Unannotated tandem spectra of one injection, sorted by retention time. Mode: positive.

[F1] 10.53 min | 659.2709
strong (>30%): 295.1084 581.2390
medium (5-30%): 183.0951 226.9506 253.0952 267.1187 295.1765 297.1251 301.1131 462.1999 463.1987 537.2459 545.7841 572.7565 577.7461 582.2379 615.3480 627.2877 640.8893 641.2650
weak (<5%): 157.0880 476.1665 480.1967 483.3084 493.2935 545.1578 613.1559 613.2736

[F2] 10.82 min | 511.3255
strong (>30%): 45.0337 90.9978 118.0842 148.0033 149.1282 157.0076 199.0224 217.0314 218.0355 219.0416 284.2996 335.2925 413.3040 432.8116 435.2502 476.2892 511.3324
medium (5-30%): 91.0558 107.0866 143.9436 147.1178 184.0675 227.0244 309.1375 323.1663 355.2967 435.2988 465.1841

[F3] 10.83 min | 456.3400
strong (>30%): 67.0555 85.0242 93.0664 97.0626 97.1006 109.1016 123.0801 125.0842 126.0191 134.1020 151.1119 163.1439 166.1310 173.1306 184.0731 190.1656 200.1129 221.1900 250.2249 251.1970 263.2337 264.2350 320.2299 323.2130 401.2269 420.3172 438.3264 454.2054

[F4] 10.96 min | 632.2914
strong (>30%): 104.1069 564.3054
medium (5-30%): 483.1875 496.2483 505.2309 565.3066
weak (<5%): 158.9588 235.0358 331.8600 333.1997 369.3526 440.2213 504.2161 505.8320 519.3520 532.6463 559.2020 606.2398

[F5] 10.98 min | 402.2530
strong (>30%): 356.2566
medium (5-30%): 120.9677 158.0968 159.1038 283.2635 287.1877 304.2581 357.2613
weak (<5%): 109.0985 113.0953 130.0647 163.1112 172.1108 173.1172 198.1297 202.1295 214.1562 227.1753 228.1734 270.1848 288.1940 301.1952 303.2623 314.2118 317.1614 338.2493 365.8052 384.2515

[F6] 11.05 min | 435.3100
strong (>30%): 435.3064
medium (5-30%): 43.0173 81.0693 91.0525 123.1152 161.1313 182.9164 209.1299 231.1762 239.0752 239.2345 244.1370 247.2397 249.1847 261.0925 261.1176 261.1790 263.1989 273.2202 279.1400 282.2431 299.1963 357.2805 399.2468 399.3074 416.8405 417.2974 418.2974

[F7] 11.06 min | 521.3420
strong (>30%): 184.0724
medium (5-30%): 104.1070 185.0761 521.3401
weak (<5%): 60.0819 71.0725 86.0957 124.9986 289.1770

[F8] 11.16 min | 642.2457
strong (>30%): 228.2327 265.1761 506.3082 550.1880 551.1865 583.2947 642.2507
medium (5-30%): 90.0622 135.0799 205.1511 220.0323 230.1386 276.2042 282.1064 282.9896 291.1895 363.0825 369.0842 417.0320 439.1876 497.1597 504.3136 505.2917 520.1819 522.2483 566.3161 597.2045 606.1453

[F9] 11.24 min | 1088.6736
strong (>30%): 104.1067 1088.6654
medium (5-30%): 105.1105 518.3183 520.3350 542.3176 543.3257 544.3259 567.3144
weak (<5%): 290.1247 483.2361 496.3389 521.3494 537.3701 545.3402 558.2935 566.3226 569.3487 582.2476 583.3585 585.3575 592.3375 758.4119 826.3630 900.3903 1013.4512 1029.5593 1061.6517

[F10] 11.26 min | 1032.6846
strong (>30%): 518.3198 542.3178 568.3361
medium (5-30%): 104.1061 174.1324 184.0716 228.1310 459.2423 484.2595 496.3391 497.3276 518.5750 519.3156 520.3140 543.3219 566.3255 569.3362 661.3138 864.2169 881.4467 886.0860 986.5220 987.1406 1014.6335 1014.6587 1017.6268 1022.0806 1026.6632

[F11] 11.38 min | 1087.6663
strong (>30%): 1041.5845 1042.5879
medium (5-30%): 518.3237 519.3091 592.3343 938.4737 1087.6628
weak (<5%): 459.2390 1041.7297

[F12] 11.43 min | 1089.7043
strong (>30%): 104.1083 290.1247 518.3247 519.3219 592.3297
medium (5-30%): 126.0859 127.0555 204.0267 496.3367 509.2678 512.3500 535.2925 536.2782 544.3417 546.3524 568.3372 570.3463 795.4065 965.9188 986.5037 996.1931 1002.8595 1036.6010 1043.5720 1044.6147 1048.7841 1056.3918 1082.4008

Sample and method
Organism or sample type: Homo sapiens
Mass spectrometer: 6545 Q-TOF LC/MS
Sample: method: reversed-phase LC; dose: 5 uL injection
Study: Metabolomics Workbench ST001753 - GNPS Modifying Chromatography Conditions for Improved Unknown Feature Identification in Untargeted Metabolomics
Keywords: GNPS
Accession: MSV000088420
